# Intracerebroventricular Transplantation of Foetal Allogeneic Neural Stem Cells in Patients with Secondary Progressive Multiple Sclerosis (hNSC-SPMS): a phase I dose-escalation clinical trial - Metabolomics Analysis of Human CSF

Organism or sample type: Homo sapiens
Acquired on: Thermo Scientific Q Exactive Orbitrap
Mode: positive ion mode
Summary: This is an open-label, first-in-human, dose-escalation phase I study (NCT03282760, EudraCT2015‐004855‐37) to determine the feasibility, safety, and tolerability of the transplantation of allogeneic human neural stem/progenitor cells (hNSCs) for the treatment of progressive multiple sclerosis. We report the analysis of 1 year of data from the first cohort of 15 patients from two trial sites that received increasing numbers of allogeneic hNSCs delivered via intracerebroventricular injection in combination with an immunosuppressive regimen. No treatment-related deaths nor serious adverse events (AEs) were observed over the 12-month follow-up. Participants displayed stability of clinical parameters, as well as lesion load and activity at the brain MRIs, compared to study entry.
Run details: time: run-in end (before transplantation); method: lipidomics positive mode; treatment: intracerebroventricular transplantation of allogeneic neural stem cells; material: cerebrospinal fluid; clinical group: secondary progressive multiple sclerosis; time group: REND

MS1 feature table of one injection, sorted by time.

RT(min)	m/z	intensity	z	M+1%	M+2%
0.16	247.004	2.5e5	-	-	-
0.18	542.786	2.5e5	-	-	-
0.18	239.149	2.5e5	-	-	-
0.18	484.828	2.4e5	-	-	-
0.20	410.734	2.4e5	-	-	-
0.20	148.982	1.6e5	-	-	-
0.22	584.750	2.5e5	-	-	-
0.22	500.750	1.8e5	-	-	-
0.22	542.849	1.8e5	-	-	-
0.22	748.757	1.8e5	-	-	-
0.22	420.744	1.7e5	-	-	-
0.22	149.019	1.7e5	-	-	-
0.22	642.708	1.6e5	-	-	-
0.22	582.752	1.6e5	-	-	-
0.22	560.705	1.6e5	-	-	-
0.24	442.791	2.5e5	-	-	-
0.24	402.887	1.7e5	-	-	-
0.24	478.703	1.6e5	-	-	-
0.24	610.792	1.5e5	-	-	-
0.24	470.830	1.4e5	-	-	-
0.24	288.980	1.3e5	-	-	-
0.26	390.709	2.2e5	-	-	-
0.26	472.686	2.1e5	-	-	-
0.28	436.801	2.5e5	-	-	-
0.28	472.885	2.4e5	-	-	-
0.28	738.659	2.4e5	-	-	-
0.28	792.623	2.4e5	-	-	-
0.28	704.745	2.3e5	-	-	-
0.28	263.074	2.3e5	-	-	-
0.28	474.882	2.2e5	-	-	-
0.28	756.711	2.2e5	-	-	-
0.28	714.615	2.1e5	-	-	-
0.28	762.703	2.1e5	-	-	-
0.28	898.670	2.0e5	-	-	-
0.28	450.837	2.0e5	-	-	-
0.28	646.786	1.9e5	-	-	-
0.28	306.907	1.9e5	-	-	-
0.28	412.756	1.9e5	-	-	-
0.28	922.715	1.9e5	-	-	-
0.28	434.804	1.8e5	-	-	-
0.28	252.917	1.8e5	-	-	-
0.28	332.923	1.8e5	-	-	-
0.28	900.668	1.8e5	-	-	-
0.28	820.663	1.7e5	-	-	-
0.28	862.759	1.6e5	-	-	-
0.28	494.760	1.5e5	-	-	-
0.28	414.926	1.5e5	-	-	-
0.28	296.839	1.5e5	-	-	-
0.28	164.029	1.4e5	-	-	-
0.28	165.014	1.3e5	-	-	-
0.30	804.800	2.5e5	-	-	-
0.30	780.756	2.3e5	-	-	-
0.30	946.759	2.3e5	-	-	-
0.30	400.890	2.3e5	-	-	-
0.30	140.068	2.2e5	-	-	-
0.30	832.840	2.2e5	-	-	-
0.30	187.058	2.1e5	-	-	-
0.30	890.798	2.1e5	-	-	-
0.30	924.712	2.0e5	-	-	-
0.30	482.867	2.0e5	-	-	-
0.30	438.971	2.0e5	-	-	-
0.30	886.804	1.9e5	-	-	-
0.30	498.926	1.8e5	-	-	-
0.30	506.825	1.8e5	-	-	-
0.30	910.848	1.8e5	-	-	-
0.30	528.788	1.7e5	-	-	-
0.30	540.851	1.6e5	-	-	-
0.30	586.747	1.6e5	-	-	-
0.30	504.744	1.5e5	-	-	-
0.30	588.828	1.5e5	-	-	-
0.30	664.756	1.5e5	-	-	-
0.30	668.750	1.5e5	-	-	-
0.30	484.864	1.5e5	-	-	-
0.30	578.933	1.4e5	-	-	-
0.30	644.705	1.4e5	-	-	-
0.30	562.702	1.3e5	-	-	-
0.33	176.066	2.5e5	-	-	-
0.33	207.014	2.4e5	-	-	-
0.33	564.896	2.4e5	-	-	-
0.33	774.880	2.3e5	-	-	-
0.33	312.988	2.3e5	-	-	-
0.33	666.753	2.1e5	-	-	-
0.33	688.800	2.0e5	-	-	-
0.33	389.041	2.0e5	-	-	-
0.33	970.803	1.8e5	-	-	-
0.33	404.858	1.7e5	-	-	-
0.33	210.050	1.6e5	-	-	-
0.33	634.919	1.4e5	-	-	-
0.33	602.977	1.3e5	-	-	-
0.33	321.131	1.2e5	-	-	-
0.35	520.974	2.5e5	-	-	-
0.35	670.940	2.4e5	-	-	-
0.35	772.802	2.4e5	-	-	-
0.35	627.021	2.0e5	-	-	-
0.35	506.912	1.9e5	-	-	-
0.35	646.897	1.9e5	-	-	-
0.35	854.804	1.8e5	-	-	-
0.35	426.931	1.7e5	-	-	-
0.35	413.266	1.2e5	-	-	-
0.37	231.663	2.5e5	-	-	-
